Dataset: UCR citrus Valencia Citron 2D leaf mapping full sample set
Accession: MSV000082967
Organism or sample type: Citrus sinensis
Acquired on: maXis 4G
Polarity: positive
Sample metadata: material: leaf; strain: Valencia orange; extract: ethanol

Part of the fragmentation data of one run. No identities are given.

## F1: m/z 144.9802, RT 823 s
121.964  100
123.962  13
131.959  30
144.981  39

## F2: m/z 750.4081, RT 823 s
181.084  5
219.093  7
234.799  5
283.111  5
331.143  11
351.069  5
387.213  8
388.222  7
441.315  5
448.846  6
449.161  5
471.138  6
491.168  5
573.737  5
677.320  5
693.348  20
695.363  7
709.306  6
709.380  100
710.379  54
711.379  23
712.398  15

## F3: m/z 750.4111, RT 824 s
189.042  2
215.029  3
257.032  3
299.024  5
308.255  3
333.068  6
387.208  4
487.174  4
489.183  3
505.206  4
564.325  3
653.328  3
693.349  9
694.357  8
695.346  5
709.304  3
709.382  100
710.386  38
711.374  42
711.481  3
712.389  16
713.373  6

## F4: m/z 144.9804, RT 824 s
121.964  100
123.962  15
131.961  20
133.957  3
144.981  41

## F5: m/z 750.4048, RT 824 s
147.117  5
173.132  4
193.158  4
209.131  3
219.093  6
249.169  3
331.145  3
333.068  4
387.208  9
449.127  4
471.154  4
489.175  4
503.208  3
693.344  7
694.362  5
695.345  5
696.345  3
709.379  100
710.390  42
711.380  36
712.380  13
747.519  3

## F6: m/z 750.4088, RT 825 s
152.005  3
261.017  3
315.055  3
331.145  5
333.066  3
387.152  3
425.257  3
431.115  4
471.149  6
505.201  3
637.268  3
653.312  5
693.358  12
693.420  3
694.352  4
695.349  9
709.380  100
710.383  54
711.383  39
712.385  35
713.393  4
750.416  3

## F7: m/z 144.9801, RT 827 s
121.964  100
123.963  8
131.960  22
144.980  43

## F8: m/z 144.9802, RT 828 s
121.964  100
123.964  6
131.959  25
133.954  4
144.980  46

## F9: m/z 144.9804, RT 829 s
121.964  100
123.963  4
131.960  20
144.980  43

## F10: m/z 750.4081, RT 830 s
185.133  4
189.164  4
191.147  5
203.134  5
204.062  5
219.092  9
279.155  6
335.074  5
388.199  5
410.108  4
487.183  16
490.158  5
693.349  19
694.358  6
695.349  9
709.382  100
710.385  19
710.479  7
711.380  47
712.364  9
747.487  5
750.406  7

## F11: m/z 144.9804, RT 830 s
121.964  100
123.961  10
131.960  22
144.980  40

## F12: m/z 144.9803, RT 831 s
121.964  100
123.964  12
131.959  23
144.980  40

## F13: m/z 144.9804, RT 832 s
121.964  100
123.962  8
131.959  25
144.980  34

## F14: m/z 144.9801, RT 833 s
121.964  100
123.963  7
131.959  20
133.960  4
144.980  32

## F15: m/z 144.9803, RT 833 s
121.964  100
123.961  4
131.959  23
133.956  2
144.980  32

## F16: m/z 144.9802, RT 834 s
121.964  100
123.961  4
131.959  15
144.981  37

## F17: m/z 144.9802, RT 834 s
121.964  100
123.962  13
131.960  21
144.981  29

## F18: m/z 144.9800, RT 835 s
121.964  100
123.962  7
131.959  19
144.981  33

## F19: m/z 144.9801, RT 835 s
121.964  100
123.962  6
131.960  17
133.956  2
144.980  49

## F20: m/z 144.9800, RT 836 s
103.952  2
121.964  100
123.963  7
131.959  24
144.980  28

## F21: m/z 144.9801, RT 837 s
121.964  100
123.962  4
131.959  32
133.958  3
144.979  50

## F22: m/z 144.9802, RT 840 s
121.964  100
123.964  4
131.960  19
144.980  35

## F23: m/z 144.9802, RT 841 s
104.045  2
121.965  100
122.967  2
123.963  8
131.961  15
144.980  40

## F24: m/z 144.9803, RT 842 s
121.964  100
123.962  4
131.959  17
144.981  39

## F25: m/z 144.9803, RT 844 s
121.964  100
122.967  3
123.963  9
131.961  22
144.980  31

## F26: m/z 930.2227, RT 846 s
75.032  9
82.947  9
137.053  8
223.059  7
225.037  8
226.048  17
254.952  8
281.051  20
284.037  8
285.009  21
286.009  7
355.071  18
357.085  8
359.019  13
361.010  10
371.103  18
372.100  12
428.921  8
430.085  12
447.119  10
746.427  8
930.219  100

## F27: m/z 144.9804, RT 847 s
121.965  100
123.962  11
131.960  24
133.958  3
144.981  53

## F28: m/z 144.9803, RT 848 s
121.964  100
123.963  10
131.960  21
144.980  43

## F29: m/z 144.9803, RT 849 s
121.965  100
123.964  3
131.960  20
144.981  33

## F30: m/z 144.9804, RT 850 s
121.964  100
122.964  2
123.962  6
131.960  21
144.980  29

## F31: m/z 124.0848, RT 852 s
83.060  1
84.041  1
108.073  1
124.085  100

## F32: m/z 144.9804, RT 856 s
121.964  100
123.962  5
131.960  17
144.980  33

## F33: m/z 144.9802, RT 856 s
121.964  100
123.964  3
131.960  22
133.959  3
144.981  35

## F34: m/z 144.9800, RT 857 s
121.964  100
123.961  11
131.960  26
144.980  41

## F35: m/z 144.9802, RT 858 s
121.964  100
122.967  2
123.963  5
131.960  18
144.981  34

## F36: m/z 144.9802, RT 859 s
121.964  100
123.963  6
131.960  20
144.979  49

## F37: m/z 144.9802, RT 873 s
121.964  100
123.963  5
131.960  21
144.980  46

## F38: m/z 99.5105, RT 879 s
74.933  3
78.996  10
79.995  4
88.002  58
88.054  4
89.000  6
94.945  4
97.008  100
97.037  5
98.005  43

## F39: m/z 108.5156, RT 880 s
78.995  11
85.050  9
87.000  11
88.000  18
96.009  9
97.007  16
98.012  100
107.014  31

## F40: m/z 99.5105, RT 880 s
78.997  7
79.995  12
83.993  2
87.005  3
88.004  27
89.000  29
92.947  3
97.008  100
98.006  40

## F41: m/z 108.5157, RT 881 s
77.996  31
80.928  5
81.053  12
85.045  6
86.006  21
86.935  6
87.002  100
90.946  33
95.010  19
96.008  53
97.015  23
98.011  76
98.946  15
99.948  8
100.014  24
103.019  12

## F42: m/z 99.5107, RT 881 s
74.935  6
78.005  10
78.998  10
79.995  5
83.997  12
87.006  8
88.002  66
89.001  28
92.949  6
95.127  2
96.012  11
97.007  100
97.030  9
98.005  48

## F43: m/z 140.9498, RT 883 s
90.947  5
97.970  2
98.973  13
100.939  6
102.958  5
106.940  5
113.963  16
114.949  3
115.962  8
116.975  3
117.036  5
117.935  9
118.942  4
119.962  3
122.001  4
125.965  4
128.959  4
131.972  6
132.938  3
133.931  4
134.986  5
140.950  100

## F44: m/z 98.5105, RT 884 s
77.996  8
78.998  2
81.955  2
86.004  2
87.003  100
88.002  10
89.962  2
95.011  8
96.008  48
97.009  21

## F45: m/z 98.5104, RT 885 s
77.998  18
82.997  2
87.003  100
88.002  9
88.023  5
88.104  4
89.965  3
90.943  3
96.008  74
97.008  41

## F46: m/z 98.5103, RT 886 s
74.937  3
77.997  13
78.997  2
82.992  2
86.005  6
87.002  100
87.964  2
88.005  7
88.020  8
96.008  52
96.094  4
97.006  15

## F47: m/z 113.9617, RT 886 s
77.029  1
84.997  2
89.004  1
89.960  3
89.999  3
90.946  50
90.999  7
91.112  2
91.946  1
91.998  7
99.004  2
100.003  2
100.940  12
105.113  2
108.014  2
108.956  9
113.961  100

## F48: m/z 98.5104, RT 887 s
77.937  3
77.983  4
77.998  5
81.013  4
83.996  4
85.012  3
86.005  13
87.002  100
87.997  5
88.022  5
90.944  4
93.001  5
95.013  5
96.008  86
96.134  3
96.941  3
97.007  26

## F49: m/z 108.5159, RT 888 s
77.996  22
82.994  15
85.006  12
86.004  11
87.002  100
88.022  5
95.012  13
96.008  57
97.008  5
97.025  18
98.014  11
99.948  3
105.015  6
106.031  24

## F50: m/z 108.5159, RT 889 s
77.998  16
86.004  13
86.977  9
87.003  100
87.098  8
88.008  5
95.009  15
96.007  34
96.989  6
97.008  5
97.029  21
97.979  4
98.018  7
99.946  7
105.013  6
106.030  13
106.990  8

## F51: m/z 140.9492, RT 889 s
84.953  6
95.972  7
97.965  5
98.895  5
98.972  15
99.036  8
102.946  8
107.946  6
108.956  4
111.962  7
113.957  13
116.982  24
117.956  12
117.978  11
118.026  12
127.060  11
130.955  8
131.944  5
134.994  15
140.949  100

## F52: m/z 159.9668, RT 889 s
90.926  7
98.973  11
107.947  15
113.960  8
116.969  11
117.941  11
117.957  14
118.930  8
119.950  8
119.970  7
126.041  10
128.949  100
131.977  11
133.952  10
135.941  18
137.971  7
145.937  20
146.960  49
148.963  21
149.959  8
150.954  7
155.976  8

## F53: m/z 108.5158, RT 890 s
77.893  2
77.996  28
78.093  3
78.908  3
86.004  3
87.002  100
89.966  4
90.945  3
96.008  61
97.028  4
97.995  9
98.011  5
99.021  5
106.030  6

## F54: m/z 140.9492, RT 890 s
84.952  9
88.927  7
90.948  20
97.024  10
98.973  11
99.961  6
102.946  7
109.942  10
111.944  4
116.983  39
118.024  14
130.963  8
131.975  6
132.948  10
135.002  9
137.968  6
140.949  100

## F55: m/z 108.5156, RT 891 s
82.993  3
86.005  12
87.002  100
89.944  4
90.901  3
95.009  13
96.007  53
97.027  12
97.956  3
98.015  5
99.071  3
99.945  5
106.018  5
106.033  15

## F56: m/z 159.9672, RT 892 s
89.938  15
89.954  11
90.949  22
98.974  16
102.948  15
106.972  7
107.970  8
112.951  7
115.979  23
117.936  28
118.941  27
121.072  8
128.949  100
131.973  17
132.941  10
133.987  12
135.942  20
146.959  50
149.979  14
150.923  10
150.954  15
153.956  26

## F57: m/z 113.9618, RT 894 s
89.960  1
90.946  43
90.993  1
91.946  2
100.941  15
102.006  1
108.956  14
113.962  100

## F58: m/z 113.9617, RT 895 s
90.946  50
99.006  1
100.941  12
108.957  9
113.962  100

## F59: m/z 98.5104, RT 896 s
77.997  5
82.994  3
86.005  2
87.002  100
88.003  3
90.946  5
95.009  5
96.007  87
97.007  3

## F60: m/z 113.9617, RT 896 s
89.962  2
90.945  52
100.942  15
108.955  10
113.962  100

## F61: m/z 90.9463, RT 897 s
74.939  4
77.999  26
78.998  11
82.995  2
84.945  3
86.004  10
87.002  100
88.950  3
89.002  4
90.947  12

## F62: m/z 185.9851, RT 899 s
90.946  21
108.959  12
113.958  21
114.956  19
116.949  25
116.986  15
117.934  21
118.940  100
120.942  12
121.004  10
125.960  10
128.938  26
130.959  11
132.961  13
133.976  21
135.943  11
136.952  31
141.955  23
145.928  21
150.968  32
163.943  37
181.948  13

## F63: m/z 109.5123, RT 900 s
77.997  7
86.005  6
87.002  100
88.003  14
90.946  8
95.011  5
96.007  26
97.009  7
97.955  3
98.004  4
99.014  2
99.948  15
100.943  2
105.932  3
106.014  7

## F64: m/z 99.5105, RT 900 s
77.996  23
78.996  7
86.006  5
87.002  100
88.003  14
89.940  14
90.946  9
95.991  10
96.007  40
97.007  24

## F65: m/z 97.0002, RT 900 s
77.997  28
78.992  11
81.937  8
82.995  10
86.006  21
86.965  7
87.004  100
88.003  11
90.946  16
94.995  10

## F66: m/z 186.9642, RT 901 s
97.989  9
102.969  9
118.941  16
128.936  18
128.954  33
136.952  6
144.019  10
144.034  8
144.959  8
145.928  51
146.957  17
148.958  10
149.043  5
152.954  17
153.944  5
163.938  100
163.964  12
164.030  8
171.975  6
181.948  13
182.943  11
184.923  11
